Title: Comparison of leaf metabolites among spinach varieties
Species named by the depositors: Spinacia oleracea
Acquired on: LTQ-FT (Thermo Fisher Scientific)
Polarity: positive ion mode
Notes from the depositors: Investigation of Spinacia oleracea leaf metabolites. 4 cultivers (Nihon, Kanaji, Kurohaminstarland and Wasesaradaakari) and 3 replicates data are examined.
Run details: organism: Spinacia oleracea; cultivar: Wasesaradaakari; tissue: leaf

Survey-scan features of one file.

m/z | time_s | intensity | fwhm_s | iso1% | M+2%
884.085 | 1657 | 1.1e4 | 24 | - | -
1110.283 | 1657 | 9.0e3 | 21 | - | -
378.042 | 1657 | 6.9e3 | 18 | - | -
706.867 | 1659 | 2.8e4 | 22 | 119 | -
785.630 | 1659 | 2.5e4 | 39 | - | -
883.583 | 1659 | 2.4e4 | 37 | - | -
1009.666 | 1659 | 2.1e4 | 31 | - | -
541.281 | 1659 | 1.7e4 | 25 | - | -
1009.809 | 1659 | 1.6e4 | 41 | - | -
810.934 | 1659 | 1.0e4 | 18 | - | -
649.394 | 1661 | 4.6e4 | 11 | - | -
707.268 | 1661 | 4.3e4 | 31 | - | -
785.743 | 1661 | 2.5e4 | 15 | - | -
781.437 | 1661 | 2.2e4 | 16 | - | -
589.475 | 1661 | 1.7e4 | 18 | - | -
469.353 | 1661 | 1.4e4 | 29 | - | -
609.299 | 1661 | 7.7e3 | 23 | - | -
532.704 | 1666 | 3.9e4 | 8 | - | -
391.284 | 1666 | 1.4e4 | 11 | - | -
841.385 | 1666 | 1.3e4 | 9 | - | -
381.035 | 1668 | 1.3e4 | 28 | - | -
411.677 | 1668 | 1.1e4 | 14 | - | -
252.549 | 1670 | 2.2e4 | 7 | - | -
707.468 | 1670 | 2.1e4 | 26 | - | -
1495.697 | 1670 | 1.8e4 | 102 | - | -
394.315 | 1672 | 1.6e4 | 17 | - | -
706.866 | 1672 | 1.3e4 | 11 | - | -
252.546 | 1672 | 1.1e4 | 7 | - | -
505.088 | 1674 | 4.0e4 | 12 | - | -
207.159 | 1674 | 1.1e4 | 32 | - | -
377.041 | 1678 | 4.4e4 | 37 | 22 | -
142.097 | 1678 | 3.2e4 | 19 | - | -
267.552 | 1678 | 2.5e4 | 13 | - | -
267.550 | 1678 | 2.0e4 | 11 | - | -
536.119 | 1680 | 4.2e4 | 15 | - | -
267.558 | 1680 | 2.4e4 | 13 | - | -
1143.381 | 1683 | 2.1e4 | 13 | 73 | -
811.383 | 1683 | 8.5e3 | 25 | - | -
380.023 | 1683 | 5.1e3 | 25 | - | -
142.097 | 1685 | 2.9e4 | 7 | - | -
809.360 | 1685 | 1.4e4 | 19 | - | -
188.019 | 1685 | 7.1e3 | 18 | - | -
525.714 | 1687 | 1.8e4 | 17 | - | -
359.076 | 1689 | 2.0e4 | 24 | - | -
733.379 | 1689 | 1.6e4 | 11 | - | -
988.422 | 1689 | 1.4e4 | 13 | - | -
609.264 | 1689 | 1.3e4 | 43 | - | -
266.232 | 1692 | 4.0e4 | 19 | - | -
379.038 | 1692 | 3.4e4 | 222 | - | -
1118.722 | 1692 | 2.5e4 | 24 | - | -
971.397 | 1692 | 2.2e4 | 18 | 64 | -
469.353 | 1692 | 1.8e4 | 22 | - | -
971.425 | 1692 | 1.5e4 | 17 | - | -
610.211 | 1698 | 7.1e3 | 20 | - | -
521.092 | 1700 | 4.4e4 | 40 | 21 | -
810.433 | 1700 | 8.4e3 | 21 | - | -
756.553 | 1702 | 9.1e3 | 16 | - | -
361.091 | 1702 | 8.2e3 | 46 | - | -
394.328 | 1705 | 1.1e4 | 23 | - | -
142.097 | 1707 | 2.2e4 | 16 | - | -
679.368 | 1709 | 4.3e4 | 15 | 27 | -
503.336 | 1709 | 3.3e4 | 17 | - | -
394.320 | 1709 | 8.6e3 | 26 | - | -
1426.645 | 1712 | 5.2e4 | 15 | 90 | 33
1410.119 | 1712 | 4.7e4 | 9 | - | -
376.034 | 1712 | 3.3e4 | 16 | - | -
999.478 | 1712 | 1.9e4 | 15 | - | -
744.800 | 1712 | 1.3e4 | 9 | - | -
812.415 | 1712 | 1.0e4 | 22 | - | -
266.232 | 1714 | 3.7e4 | 26 | - | -
1428.592 | 1714 | 1.3e4 | 9 | 205 | -
377.041 | 1716 | 4.5e4 | 33 | - | -
378.031 | 1716 | 2.2e4 | 30 | - | -
867.435 | 1716 | 9.3e3 | 10 | - | -
142.098 | 1720 | 2.7e4 | 16 | - | -
236.184 | 1720 | 2.7e4 | 24 | - | -
1145.535 | 1720 | 2.6e4 | 26 | 85 | -
1013.495 | 1720 | 1.7e4 | 15 | - | -
249.206 | 1720 | 1.5e4 | 21 | - | -
781.436 | 1722 | 4.0e4 | 6 | - | -
649.394 | 1722 | 3.3e4 | 6 | - | -
810.398 | 1722 | 1.3e4 | 14 | - | -
239.212 | 1722 | 6.8e3 | 26 | - | -
142.097 | 1724 | 2.2e4 | 16 | - | -
188.018 | 1724 | 9.9e3 | 30 | - | -
345.060 | 1724 | 6.8e3 | 12 | - | -
1294.604 | 1726 | 3.8e4 | 12 | 51 | -
897.484 | 1726 | 3.7e4 | 9 | - | -
569.758 | 1726 | 2.0e4 | 9 | - | -
224.185 | 1726 | 1.9e4 | 50 | - | -
394.314 | 1726 | 8.2e3 | 19 | - | -
324.207 | 1728 | 6.0e3 | 30 | - | -
266.232 | 1734 | 3.6e4 | 48 | - | -
376.042 | 1737 | 1.8e4 | 26 | - | -
807.343 | 1737 | 6.9e3 | 11 | - | -
304.641 | 1737 | 6.8e3 | 20 | - | -
143.118 | 1737 | 6.3e3 | 11 | - | -
807.379 | 1739 | 4.8e4 | 15 | 41 | -
986.458 | 1739 | 4.3e4 | 15 | 49 | -
249.206 | 1739 | 1.6e4 | 41 | - | -
969.431 | 1741 | 2.9e4 | 15 | 57 | -
235.177 | 1741 | 2.0e4 | 120 | - | -
189.018 | 1741 | 6.0e3 | 13 | - | -
142.097 | 1743 | 2.2e4 | 17 | - | -
377.041 | 1746 | 4.4e4 | 19 | - | -
376.029 | 1746 | 2.1e4 | 276 | - | -
811.381 | 1749 | 9.3e3 | 30 | - | -
1204.623 | 1749 | 6.9e3 | 13 | - | -
540.598 | 1749 | 4.6e3 | 17 | - | -
347.075 | 1751 | 3.0e4 | 13 | - | -
224.185 | 1758 | 1.2e4 | 13 | - | -
809.358 | 1758 | 1.1e4 | 16 | - | -
971.448 | 1761 | 5.1e4 | 17 | 52 | -
525.714 | 1761 | 1.5e4 | 16 | - | -
609.264 | 1761 | 1.2e4 | 55 | - | -
359.076 | 1761 | 1.2e4 | 36 | - | -
470.357 | 1761 | 1.1e4 | 54 | - | -
394.325 | 1761 | 8.2e3 | 24 | - | -
236.184 | 1763 | 3.1e4 | 22 | - | -
811.919 | 1763 | 2.2e4 | 70 | - | -
541.281 | 1763 | 2.0e4 | 44 | - | -
988.424 | 1763 | 7.3e3 | 14 | - | -
280.248 | 1768 | 9.2e3 | 26 | - | -
266.232 | 1770 | 3.2e4 | 14 | - | -
379.038 | 1770 | 3.0e4 | 29 | - | -
469.353 | 1770 | 2.7e4 | 66 | - | -
607.264 | 1770 | 8.3e3 | 68 | - | -
304.641 | 1770 | 7.7e3 | 48 | - | -
609.299 | 1770 | 5.4e3 | 24 | - | -
142.097 | 1772 | 2.4e4 | 34 | - | -
1088.074 | 1772 | 2.3e4 | 31 | - | -
649.394 | 1777 | 2.7e4 | 8 | - | -
349.578 | 1778 | 2.9e4 | 10 | - | -
1087.406 | 1778 | 1.8e4 | 8 | 172 | -
609.263 | 1778 | 1.1e4 | 28 | - | -
932.637 | 1780 | 4.1e4 | 43 | - | -
932.923 | 1780 | 2.8e4 | 24 | - | -
1087.573 | 1780 | 2.6e4 | 20 | 122 | -
553.261 | 1780 | 1.0e4 | 33 | - | -
188.019 | 1780 | 8.3e3 | 26 | - | -
361.091 | 1780 | 7.7e3 | 57 | - | -
932.207 | 1782 | 2.5e4 | 20 | - | -
376.042 | 1782 | 1.9e4 | 46 | - | -
405.209 | 1782 | 6.1e3 | 9 | - | -
811.437 | 1782 | 5.7e3 | 16 | - | -
932.351 | 1784 | 3.9e4 | 17 | - | -
932.472 | 1784 | 7.6e3 | 18 | - | -
932.494 | 1787 | 4.4e4 | 18 | - | -
932.780 | 1787 | 3.2e4 | 31 | - | -
189.018 | 1787 | 7.4e3 | 25 | - | -
1162.185 | 1790 | 1.6e4 | 11 | - | -
610.211 | 1790 | 9.4e3 | 26 | - | -
1103.703 | 1790 | 8.1e3 | 37 | - | -
376.034 | 1792 | 4.5e4 | 57 | - | -
1145.535 | 1794 | 3.9e4 | 12 | 75 | -
658.266 | 1794 | 2.5e4 | 12 | - | -
503.336 | 1794 | 1.7e4 | 12 | - | -
932.302 | 1794 | 5.0e3 | 40 | - | -
678.779 | 1796 | 4.7e4 | 15 | 71 | -
266.232 | 1796 | 3.0e4 | 35 | - | -
679.368 | 1796 | 2.5e4 | 9 | - | -
142.097 | 1796 | 2.2e4 | 24 | - | -
224.185 | 1796 | 1.3e4 | 39 | - | -
347.076 | 1796 | 1.0e4 | 40 | - | -
379.038 | 1799 | 2.7e4 | 20 | - | -
540.620 | 1799 | 6.1e3 | 53 | - | -
377.035 | 1799 | 5.4e3 | 55 | - | -
810.899 | 1802 | 9.4e3 | 28 | - | -
1087.405 | 1802 | 9.1e3 | 15 | 255 | -
932.590 | 1802 | 5.5e3 | 49 | - | -
142.097 | 1804 | 2.7e4 | 23 | - | -
1088.242 | 1806 | 1.4e4 | 20 | - | -
932.443 | 1809 | 5.9e3 | 40 | - | -
811.437 | 1809 | 4.8e3 | 19 | - | -
189.017 | 1809 | 4.5e3 | 11 | - | -
553.260 | 1811 | 1.2e4 | 28 | - | -
1162.562 | 1813 | 5.1e4 | 10 | 59 | -
1013.495 | 1813 | 3.7e4 | 10 | 48 | -
679.367 | 1813 | 1.7e4 | 10 | - | -
143.118 | 1813 | 7.3e3 | 42 | - | -
378.042 | 1813 | 6.4e3 | 30 | - | -
266.232 | 1821 | 3.5e4 | 43 | - | -
379.038 | 1821 | 2.8e4 | 34 | - | -
391.284 | 1821 | 9.9e3 | 35 | - | -
955.452 | 1823 | 4.2e4 | 18 | 52 | -
607.264 | 1823 | 1.0e4 | 54 | - | -
812.417 | 1823 | 9.7e3 | 16 | - | -
810.947 | 1823 | 6.6e3 | 14 | - | -
972.428 | 1825 | 1.0e4 | 22 | - | -
439.345 | 1825 | 7.6e3 | 26 | - | -
793.383 | 1825 | 7.3e3 | 20 | - | -
517.716 | 1827 | 3.9e4 | 24 | 48 | -
142.097 | 1827 | 2.6e4 | 21 | - | -
972.456 | 1827 | 1.9e4 | 20 | 35 | -
378.030 | 1827 | 1.4e4 | 20 | - | -
1039.403 | 1827 | 1.1e4 | 15 | - | -
377.041 | 1830 | 4.1e4 | 37 | - | -
236.184 | 1830 | 2.7e4 | 16 | - | -
967.531 | 1832 | 1.8e4 | 20 | - | -
224.185 | 1832 | 1.4e4 | 85 | - | -
